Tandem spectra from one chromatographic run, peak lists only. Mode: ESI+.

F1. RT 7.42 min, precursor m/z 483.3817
* Peak: 119.0733, Intensity: 475
* Peak: 124.9389, Intensity: 522
* Peak: 139.9709, Intensity: 462
* Peak: 142.9531, Intensity: 535
* Peak: 150.0693, Intensity: 462
* Peak: 164.0956, Intensity: 561
* Peak: 173.1336, Intensity: 561
* Peak: 183.1214, Intensity: 535
* Peak: 184.0707, Intensity: 2944
* Peak: 194.1220, Intensity: 475
* Peak: 237.1286, Intensity: 607
* Peak: 300.2414, Intensity: 482
* Peak: 310.3102, Intensity: 522
* Peak: 341.2988, Intensity: 3809
* Peak: 342.3145, Intensity: 660
* Peak: 412.2822, Intensity: 541
* Peak: 437.3006, Intensity: 495
* Peak: 438.3156, Intensity: 732
* Peak: 465.2012, Intensity: 581
* Peak: 481.3328, Intensity: 891
* Peak: 481.3737, Intensity: 720
* Peak: 483.3808, Intensity: 10000

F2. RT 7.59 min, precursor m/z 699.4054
* Peak: 164.0447, Intensity: 529
* Peak: 184.0721, Intensity: 6411
* Peak: 214.1348, Intensity: 481
* Peak: 224.1012, Intensity: 495
* Peak: 229.1521, Intensity: 543
* Peak: 230.0813, Intensity: 639
* Peak: 260.1524, Intensity: 543
* Peak: 303.2050, Intensity: 536
* Peak: 307.2792, Intensity: 488
* Peak: 351.2162, Intensity: 619
* Peak: 352.2079, Intensity: 467
* Peak: 353.9821, Intensity: 529
* Peak: 357.1902, Intensity: 653
* Peak: 359.2578, Intensity: 1608
* Peak: 365.2990, Intensity: 763
* Peak: 366.3016, Intensity: 811
* Peak: 375.2069, Intensity: 474
* Peak: 385.2304, Intensity: 536
* Peak: 393.2388, Intensity: 509
* Peak: 459.3400, Intensity: 591
* Peak: 697.4666, Intensity: 1821
* Peak: 699.3969, Intensity: 10000

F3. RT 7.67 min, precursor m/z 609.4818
* Peak: 104.1068, Intensity: 325
* Peak: 184.0475, Intensity: 350
* Peak: 184.0732, Intensity: 1606
* Peak: 283.2624, Intensity: 424
* Peak: 325.2148, Intensity: 412
* Peak: 327.2260, Intensity: 10000
* Peak: 328.2264, Intensity: 1973
* Peak: 607.3698, Intensity: 313

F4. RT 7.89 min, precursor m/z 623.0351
* Peak: 168.0015, Intensity: 716
* Peak: 269.9310, Intensity: 617
* Peak: 289.9359, Intensity: 853
* Peak: 311.9568, Intensity: 575
* Peak: 329.9593, Intensity: 605
* Peak: 331.9490, Intensity: 1522
* Peak: 351.9643, Intensity: 709
* Peak: 353.9502, Intensity: 724
* Peak: 371.9729, Intensity: 520
* Peak: 393.9721, Intensity: 1713
* Peak: 413.9751, Intensity: 1098
* Peak: 414.9727, Intensity: 545
* Peak: 415.9703, Intensity: 1306
* Peak: 455.9902, Intensity: 2352
* Peak: 475.9929, Intensity: 2470
* Peak: 477.9860, Intensity: 4383
* Peak: 478.9980, Intensity: 459
* Peak: 540.0078, Intensity: 10000
* Peak: 541.0068, Intensity: 1188
* Peak: 558.0197, Intensity: 3571
* Peak: 559.0308, Intensity: 488
* Peak: 623.0289, Intensity: 9459

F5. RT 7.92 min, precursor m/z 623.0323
* Peak: 245.9371, Intensity: 1032
* Peak: 269.9369, Intensity: 723
* Peak: 274.9290, Intensity: 701
* Peak: 287.9489, Intensity: 1013
* Peak: 289.9430, Intensity: 1328
* Peak: 331.9513, Intensity: 1215
* Peak: 333.9487, Intensity: 865
* Peak: 351.9538, Intensity: 1379
* Peak: 353.9556, Intensity: 1191
* Peak: 393.9644, Intensity: 2386
* Peak: 413.9770, Intensity: 1640
* Peak: 415.9697, Intensity: 2313
* Peak: 455.9886, Intensity: 3199
* Peak: 457.9881, Intensity: 936
* Peak: 475.9940, Intensity: 2329
* Peak: 477.9877, Intensity: 4947
* Peak: 478.9870, Intensity: 1133
* Peak: 540.0038, Intensity: 10000
* Peak: 541.0128, Intensity: 1927
* Peak: 558.0192, Intensity: 3829
* Peak: 559.0184, Intensity: 835
* Peak: 623.0319, Intensity: 9831

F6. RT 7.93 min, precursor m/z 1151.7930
* Peak: 199.0215, Intensity: 2306
* Peak: 587.3893, Intensity: 10000
* Peak: 588.3925, Intensity: 3799
* Peak: 589.3963, Intensity: 781

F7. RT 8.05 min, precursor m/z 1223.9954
* Peak: 423.3205, Intensity: 10000
* Peak: 424.3240, Intensity: 2966
* Peak: 425.3268, Intensity: 440
* Peak: 441.3315, Intensity: 2639
* Peak: 442.3347, Intensity: 790
* Peak: 823.6564, Intensity: 582
* Peak: 824.6602, Intensity: 352

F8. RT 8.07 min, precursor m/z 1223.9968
* Peak: 423.3211, Intensity: 10000
* Peak: 424.3244, Intensity: 2773
* Peak: 425.3254, Intensity: 495
* Peak: 441.3300, Intensity: 3015
* Peak: 442.3362, Intensity: 870
* Peak: 464.3494, Intensity: 448

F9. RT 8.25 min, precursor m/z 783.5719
* Peak: 146.9671, Intensity: 341
* Peak: 146.9840, Intensity: 451
* Peak: 184.0721, Intensity: 10000
* Peak: 185.0809, Intensity: 501
* Peak: 208.0042, Intensity: 381
* Peak: 208.0678, Intensity: 373
* Peak: 284.2663, Intensity: 326
* Peak: 301.1398, Intensity: 1061
* Peak: 326.3032, Intensity: 1991
* Peak: 327.2864, Intensity: 478
* Peak: 393.1899, Intensity: 556
* Peak: 393.2933, Intensity: 9507
* Peak: 394.2952, Intensity: 2593
* Peak: 395.3008, Intensity: 548
* Peak: 413.2590, Intensity: 4927
* Peak: 414.2203, Intensity: 331
* Peak: 414.2632, Intensity: 906
* Peak: 415.2726, Intensity: 431
* Peak: 598.4911, Intensity: 313
* Peak: 598.5584, Intensity: 1014
* Peak: 599.5630, Intensity: 446
* Peak: 723.5556, Intensity: 606

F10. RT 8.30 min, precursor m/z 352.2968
* Peak: 142.0614, Intensity: 298
* Peak: 143.0624, Intensity: 298
* Peak: 144.0838, Intensity: 290
* Peak: 156.0741, Intensity: 580
* Peak: 157.0848, Intensity: 472
* Peak: 170.0974, Intensity: 431
* Peak: 184.0738, Intensity: 2188
* Peak: 196.0890, Intensity: 298
* Peak: 262.2404, Intensity: 534
* Peak: 352.2978, Intensity: 10000

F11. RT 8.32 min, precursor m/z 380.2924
* Peak: 130.0641, Intensity: 606
* Peak: 143.0712, Intensity: 206
* Peak: 144.0738, Intensity: 208
* Peak: 154.0600, Intensity: 243
* Peak: 168.0793, Intensity: 793
* Peak: 169.0744, Intensity: 204
* Peak: 169.0977, Intensity: 342
* Peak: 170.0927, Intensity: 255
* Peak: 180.0709, Intensity: 204
* Peak: 182.0997, Intensity: 348
* Peak: 183.0618, Intensity: 643
* Peak: 184.0732, Intensity: 688
* Peak: 184.8876, Intensity: 266
* Peak: 196.0749, Intensity: 793
* Peak: 197.0798, Intensity: 340
* Peak: 198.0935, Intensity: 585
* Peak: 264.2569, Intensity: 260
* Peak: 350.2776, Intensity: 200
* Peak: 352.3006, Intensity: 1298
* Peak: 353.2610, Intensity: 253
* Peak: 353.2952, Intensity: 635
* Peak: 380.2929, Intensity: 10000

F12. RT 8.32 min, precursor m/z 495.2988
* Peak: 99.0797, Intensity: 307
* Peak: 104.1089, Intensity: 860
* Peak: 125.0012, Intensity: 587
* Peak: 184.0736, Intensity: 10000
* Peak: 313.2693, Intensity: 696
* Peak: 382.3560, Intensity: 355
* Peak: 478.3312, Intensity: 454
* Peak: 495.2914, Intensity: 6191

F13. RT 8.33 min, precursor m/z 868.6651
* Peak: 184.0724, Intensity: 490
* Peak: 227.1449, Intensity: 434
* Peak: 319.2355, Intensity: 828
* Peak: 320.2464, Intensity: 346
* Peak: 337.2504, Intensity: 2328
* Peak: 338.2556, Intensity: 829
* Peak: 367.3326, Intensity: 1940
* Peak: 368.3322, Intensity: 501
* Peak: 385.3448, Intensity: 919
* Peak: 394.2762, Intensity: 869
* Peak: 412.2818, Intensity: 10000
* Peak: 413.2858, Intensity: 2394
* Peak: 414.2802, Intensity: 345
* Peak: 430.2911, Intensity: 4451
* Peak: 431.2955, Intensity: 927
* Peak: 448.3085, Intensity: 650
* Peak: 466.3152, Intensity: 590

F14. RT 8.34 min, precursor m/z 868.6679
* Peak: 159.1137, Intensity: 372
* Peak: 184.0669, Intensity: 576
* Peak: 213.1630, Intensity: 512
* Peak: 227.1429, Intensity: 314
* Peak: 227.1786, Intensity: 339
* Peak: 319.2361, Intensity: 789
* Peak: 337.2546, Intensity: 3428
* Peak: 338.2511, Intensity: 875
* Peak: 367.3328, Intensity: 1771
* Peak: 368.3414, Intensity: 423
* Peak: 385.3430, Intensity: 1208
* Peak: 394.2674, Intensity: 559
* Peak: 412.1726, Intensity: 320
* Peak: 412.2829, Intensity: 10000
* Peak: 413.2882, Intensity: 3230
* Peak: 414.2926, Intensity: 467
* Peak: 430.2939, Intensity: 4099
* Peak: 431.2950, Intensity: 1001
* Peak: 448.3086, Intensity: 1138
* Peak: 466.3174, Intensity: 382

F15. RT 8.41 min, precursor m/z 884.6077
* Peak: 98.9735, Intensity: 380
* Peak: 158.9566, Intensity: 472
* Peak: 184.0707, Intensity: 2152
* Peak: 218.9158, Intensity: 337
* Peak: 226.9507, Intensity: 934
* Peak: 266.2944, Intensity: 356
* Peak: 270.9846, Intensity: 438
* Peak: 305.9784, Intensity: 323
* Peak: 363.3336, Intensity: 342
* Peak: 367.3463, Intensity: 332
* Peak: 410.2826, Intensity: 361
* Peak: 487.2613, Intensity: 573
* Peak: 510.2719, Intensity: 380
* Peak: 511.2023, Intensity: 371
* Peak: 882.6542, Intensity: 376
* Peak: 884.6042, Intensity: 10000

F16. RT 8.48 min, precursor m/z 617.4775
* Peak: 135.0811, Intensity: 663
* Peak: 145.0376, Intensity: 466
* Peak: 195.0992, Intensity: 601
* Peak: 200.9545, Intensity: 435
* Peak: 203.1699, Intensity: 546
* Peak: 216.9272, Intensity: 914
* Peak: 221.1212, Intensity: 675
* Peak: 226.9540, Intensity: 675
* Peak: 317.1968, Intensity: 1013
* Peak: 318.1931, Intensity: 767
* Peak: 335.2119, Intensity: 4209
* Peak: 352.8989, Intensity: 423
* Peak: 357.1972, Intensity: 466
* Peak: 359.2093, Intensity: 754
* Peak: 361.2307, Intensity: 497
* Peak: 455.8588, Intensity: 460
* Peak: 487.3340, Intensity: 485
* Peak: 510.2774, Intensity: 534
* Peak: 540.0042, Intensity: 1300
* Peak: 615.4015, Intensity: 773
* Peak: 615.4482, Intensity: 2411
* Peak: 617.4728, Intensity: 10000

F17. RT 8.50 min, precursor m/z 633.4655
* Peak: 104.1095, Intensity: 169
* Peak: 127.0378, Intensity: 293
* Peak: 137.0642, Intensity: 137
* Peak: 141.0486, Intensity: 146
* Peak: 158.9619, Intensity: 251
* Peak: 171.0635, Intensity: 144
* Peak: 184.0723, Intensity: 372
* Peak: 187.0755, Intensity: 177
* Peak: 187.1134, Intensity: 142
* Peak: 189.1564, Intensity: 161
* Peak: 226.9503, Intensity: 702
* Peak: 243.1181, Intensity: 174
* Peak: 264.2738, Intensity: 146
* Peak: 265.2695, Intensity: 166
* Peak: 375.2227, Intensity: 226
* Peak: 494.2851, Intensity: 201
* Peak: 507.2928, Intensity: 139
* Peak: 510.2504, Intensity: 137
* Peak: 510.2819, Intensity: 218
* Peak: 613.4030, Intensity: 161
* Peak: 631.4496, Intensity: 1102
* Peak: 633.4688, Intensity: 10000

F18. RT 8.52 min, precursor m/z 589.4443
* Peak: 121.0684, Intensity: 155
* Peak: 135.0000, Intensity: 153
* Peak: 158.9701, Intensity: 193
* Peak: 171.0581, Intensity: 274
* Peak: 181.1580, Intensity: 160
* Peak: 188.0637, Intensity: 255
* Peak: 195.0910, Intensity: 313
* Peak: 200.9499, Intensity: 220
* Peak: 215.0843, Intensity: 286
* Peak: 236.1559, Intensity: 166
* Peak: 243.1250, Intensity: 319
* Peak: 283.2861, Intensity: 193
* Peak: 335.2054, Intensity: 462
* Peak: 336.1937, Intensity: 170
* Peak: 336.2246, Intensity: 263
* Peak: 337.1619, Intensity: 342
* Peak: 377.1888, Intensity: 157
* Peak: 463.2949, Intensity: 234
* Peak: 465.2345, Intensity: 191
* Peak: 587.3727, Intensity: 174
* Peak: 587.4398, Intensity: 379
* Peak: 589.4438, Intensity: 10000

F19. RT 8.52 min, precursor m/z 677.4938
* Peak: 108.0927, Intensity: 183
* Peak: 125.0026, Intensity: 154
* Peak: 155.0680, Intensity: 212
* Peak: 169.0860, Intensity: 181
* Peak: 184.0393, Intensity: 255
* Peak: 184.0712, Intensity: 1354
* Peak: 185.0752, Intensity: 262
* Peak: 200.9501, Intensity: 1084
* Peak: 216.9128, Intensity: 191
* Peak: 264.2616, Intensity: 226
* Peak: 336.7383, Intensity: 158
* Peak: 357.1970, Intensity: 415
* Peak: 357.2722, Intensity: 258
* Peak: 393.2184, Intensity: 216
* Peak: 397.1696, Intensity: 201
* Peak: 429.6749, Intensity: 168
* Peak: 455.3111, Intensity: 158
* Peak: 639.3957, Intensity: 270
* Peak: 657.5317, Intensity: 179
* Peak: 675.4835, Intensity: 293
* Peak: 675.5350, Intensity: 179
* Peak: 677.4946, Intensity: 10000

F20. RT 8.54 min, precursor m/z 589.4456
* Peak: 111.0384, Intensity: 166
* Peak: 127.0299, Intensity: 132
* Peak: 156.0717, Intensity: 126
* Peak: 158.9630, Intensity: 155
* Peak: 171.0685, Intensity: 183
* Peak: 188.0654, Intensity: 230
* Peak: 199.0994, Intensity: 232
* Peak: 200.9504, Intensity: 136
* Peak: 215.0842, Intensity: 128
* Peak: 218.0818, Intensity: 145
* Peak: 221.1177, Intensity: 205
* Peak: 251.1721, Intensity: 189
* Peak: 270.9749, Intensity: 125
* Peak: 335.1577, Intensity: 135
* Peak: 335.2208, Intensity: 786
* Peak: 337.1494, Intensity: 144
* Peak: 459.2363, Intensity: 157
* Peak: 463.3052, Intensity: 201
* Peak: 586.3739, Intensity: 132
* Peak: 587.4129, Intensity: 154
* Peak: 587.5435, Intensity: 204
* Peak: 589.4472, Intensity: 10000

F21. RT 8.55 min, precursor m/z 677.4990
* Peak: 104.1087, Intensity: 216
* Peak: 105.0691, Intensity: 159
* Peak: 135.0037, Intensity: 302
* Peak: 158.9496, Intensity: 141
* Peak: 165.0898, Intensity: 133
* Peak: 184.0723, Intensity: 1566
* Peak: 185.0797, Intensity: 417
* Peak: 200.9479, Intensity: 1028
* Peak: 215.0919, Intensity: 141
* Peak: 216.9204, Intensity: 150
* Peak: 257.1089, Intensity: 200
* Peak: 264.2510, Intensity: 224
* Peak: 327.2180, Intensity: 147
* Peak: 335.2133, Intensity: 159
* Peak: 357.1954, Intensity: 380
* Peak: 397.1945, Intensity: 230
* Peak: 494.2723, Intensity: 217
* Peak: 633.3691, Intensity: 205
* Peak: 639.3746, Intensity: 168
* Peak: 674.4506, Intensity: 171
* Peak: 675.4783, Intensity: 318
* Peak: 677.4966, Intensity: 10000

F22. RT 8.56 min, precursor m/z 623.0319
* Peak: 216.9234, Intensity: 1013
* Peak: 269.9376, Intensity: 1103
* Peak: 329.9538, Intensity: 801
* Peak: 331.9471, Intensity: 1261
* Peak: 352.9404, Intensity: 740
* Peak: 371.9638, Intensity: 830
* Peak: 373.9624, Intensity: 859
* Peak: 393.9090, Intensity: 912
* Peak: 393.9715, Intensity: 2209
* Peak: 413.9687, Intensity: 1620
* Peak: 415.9733, Intensity: 1602
* Peak: 455.9867, Intensity: 2862
* Peak: 457.9915, Intensity: 1027
* Peak: 475.9908, Intensity: 2596
* Peak: 477.9191, Intensity: 790
* Peak: 477.9900, Intensity: 4499
* Peak: 478.9791, Intensity: 902
* Peak: 540.0056, Intensity: 9275
* Peak: 540.9826, Intensity: 891
* Peak: 541.0157, Intensity: 1229
* Peak: 558.0149, Intensity: 4749
* Peak: 623.0333, Intensity: 10000

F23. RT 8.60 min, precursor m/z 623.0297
* Peak: 226.9491, Intensity: 1472
* Peak: 269.9391, Intensity: 730
* Peak: 274.9262, Intensity: 606
* Peak: 287.9490, Intensity: 638
* Peak: 289.9442, Intensity: 883
* Peak: 311.9442, Intensity: 610
* Peak: 331.9495, Intensity: 1026
* Peak: 349.9586, Intensity: 714
* Peak: 353.9557, Intensity: 1095
* Peak: 373.9686, Intensity: 1171
* Peak: 393.9714, Intensity: 1873
* Peak: 413.9616, Intensity: 1299
* Peak: 415.9699, Intensity: 1981
* Peak: 455.9883, Intensity: 2271
* Peak: 475.9958, Intensity: 1749
* Peak: 477.9881, Intensity: 3041
* Peak: 478.9294, Intensity: 642
* Peak: 540.0105, Intensity: 8908
* Peak: 541.0011, Intensity: 1320
* Peak: 558.0156, Intensity: 2663
* Peak: 620.5006, Intensity: 1091
* Peak: 623.0312, Intensity: 10000

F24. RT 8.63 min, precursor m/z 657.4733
* Peak: 135.0007, Intensity: 834
* Peak: 180.1467, Intensity: 551
* Peak: 184.0726, Intensity: 738
* Peak: 185.0787, Intensity: 522
* Peak: 191.1437, Intensity: 573
* Peak: 198.1525, Intensity: 613
* Peak: 200.9535, Intensity: 726
* Peak: 206.1564, Intensity: 448
* Peak: 226.9547, Intensity: 579
* Peak: 264.2716, Intensity: 562
* Peak: 300.0964, Intensity: 482
* Peak: 318.1416, Intensity: 431
* Peak: 351.2455, Intensity: 460
* Peak: 375.2086, Intensity: 2322
* Peak: 403.2475, Intensity: 443
* Peak: 441.2255, Intensity: 460
* Peak: 457.3719, Intensity: 460
* Peak: 530.4494, Intensity: 721
* Peak: 643.4892, Intensity: 465
* Peak: 654.4793, Intensity: 874
* Peak: 655.4563, Intensity: 1941
* Peak: 657.4692, Intensity: 10000

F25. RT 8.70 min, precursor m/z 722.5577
* Peak: 146.9804, Intensity: 369
* Peak: 161.0164, Intensity: 265
* Peak: 184.0729, Intensity: 2646
* Peak: 185.0835, Intensity: 344
* Peak: 200.9419, Intensity: 476
* Peak: 216.9234, Intensity: 401
* Peak: 221.0234, Intensity: 311
* Peak: 226.9502, Intensity: 519
* Peak: 284.2252, Intensity: 286
* Peak: 301.1459, Intensity: 401
* Peak: 313.2765, Intensity: 415
* Peak: 314.9988, Intensity: 276
* Peak: 441.2792, Intensity: 483
* Peak: 448.9334, Intensity: 440
* Peak: 470.2696, Intensity: 322
* Peak: 472.2942, Intensity: 308
* Peak: 605.5426, Intensity: 290
* Peak: 664.4584, Intensity: 558
* Peak: 665.4687, Intensity: 344
* Peak: 683.4982, Intensity: 286
* Peak: 720.5361, Intensity: 319
* Peak: 722.5510, Intensity: 10000

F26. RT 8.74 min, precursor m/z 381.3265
* Peak: 158.0799, Intensity: 306
* Peak: 159.0619, Intensity: 249
* Peak: 159.0852, Intensity: 371
* Peak: 171.0905, Intensity: 1036
* Peak: 172.1081, Intensity: 256
* Peak: 176.0322, Intensity: 262
* Peak: 184.0824, Intensity: 268
* Peak: 185.1076, Intensity: 306
* Peak: 186.1062, Intensity: 228
* Peak: 227.1485, Intensity: 209
* Peak: 245.2298, Intensity: 256
* Peak: 340.2996, Intensity: 237
* Peak: 340.3577, Intensity: 415
* Peak: 381.3243, Intensity: 10000

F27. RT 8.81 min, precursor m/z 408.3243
* Peak: 111.0728, Intensity: 133
* Peak: 130.0629, Intensity: 390
* Peak: 134.9840, Intensity: 218
* Peak: 135.0030, Intensity: 241
* Peak: 143.0721, Intensity: 178
* Peak: 156.0782, Intensity: 183
* Peak: 168.0735, Intensity: 336
* Peak: 182.0946, Intensity: 245
* Peak: 183.0714, Intensity: 534
* Peak: 183.1085, Intensity: 151
* Peak: 184.0761, Intensity: 995
* Peak: 196.0791, Intensity: 354
* Peak: 198.0907, Intensity: 196
* Peak: 239.0526, Intensity: 163
* Peak: 247.0776, Intensity: 162
* Peak: 264.2522, Intensity: 320
* Peak: 380.3294, Intensity: 1298
* Peak: 381.3282, Intensity: 162
* Peak: 405.3634, Intensity: 134
* Peak: 406.2663, Intensity: 140
* Peak: 406.3025, Intensity: 256
* Peak: 408.3221, Intensity: 10000

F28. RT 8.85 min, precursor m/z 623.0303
* Peak: 216.9235, Intensity: 969
* Peak: 248.9718, Intensity: 761
* Peak: 274.9290, Intensity: 776
* Peak: 289.9429, Intensity: 1036
* Peak: 291.9438, Intensity: 1015
* Peak: 331.9485, Intensity: 1400
* Peak: 353.9537, Intensity: 761
* Peak: 393.9721, Intensity: 2172
* Peak: 411.9587, Intensity: 771
* Peak: 413.9789, Intensity: 2040
* Peak: 415.9697, Intensity: 2024
* Peak: 416.9602, Intensity: 817
* Peak: 455.9917, Intensity: 1929
* Peak: 457.9628, Intensity: 1127
* Peak: 475.9934, Intensity: 2375
* Peak: 477.9885, Intensity: 2917
* Peak: 539.9219, Intensity: 1091
* Peak: 540.0029, Intensity: 10000
* Peak: 541.0123, Intensity: 1273
* Peak: 558.0151, Intensity: 3233
* Peak: 621.4406, Intensity: 761
* Peak: 623.0251, Intensity: 5699

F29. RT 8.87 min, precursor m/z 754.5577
* Peak: 184.0493, Intensity: 336
* Peak: 184.0716, Intensity: 610
* Peak: 216.9226, Intensity: 719
* Peak: 218.9226, Intensity: 359
* Peak: 226.9528, Intensity: 644
* Peak: 395.2438, Intensity: 493
* Peak: 429.3160, Intensity: 359
* Peak: 452.2723, Intensity: 473
* Peak: 470.1486, Intensity: 370
* Peak: 470.1864, Intensity: 490
* Peak: 470.2872, Intensity: 10000
* Peak: 471.2941, Intensity: 2174
* Peak: 472.3007, Intensity: 497
* Peak: 510.2847, Intensity: 315
* Peak: 679.5163, Intensity: 346
* Peak: 754.5577, Intensity: 8149

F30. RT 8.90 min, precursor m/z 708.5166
* Peak: 125.0014, Intensity: 681
* Peak: 184.0558, Intensity: 1230
* Peak: 184.0762, Intensity: 2534
* Peak: 185.0694, Intensity: 979
* Peak: 200.9540, Intensity: 2355
* Peak: 218.9204, Intensity: 793
* Peak: 226.9460, Intensity: 912
* Peak: 302.9315, Intensity: 562
* Peak: 309.2503, Intensity: 886
* Peak: 355.2638, Intensity: 1038
* Peak: 368.8757, Intensity: 589
* Peak: 414.2820, Intensity: 575
* Peak: 452.1615, Intensity: 1098
* Peak: 452.1999, Intensity: 800
* Peak: 452.2783, Intensity: 10000
* Peak: 453.2619, Intensity: 3154
* Peak: 454.2757, Intensity: 1058
* Peak: 510.2731, Intensity: 648
* Peak: 511.2913, Intensity: 582
* Peak: 705.4603, Intensity: 542
* Peak: 706.5199, Intensity: 555
* Peak: 708.5197, Intensity: 5283

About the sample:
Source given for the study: animalia
MS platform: maXis
Preparation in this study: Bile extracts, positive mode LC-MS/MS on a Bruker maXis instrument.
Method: positive mode LC-MS/MS, maXis
Material: bile
Data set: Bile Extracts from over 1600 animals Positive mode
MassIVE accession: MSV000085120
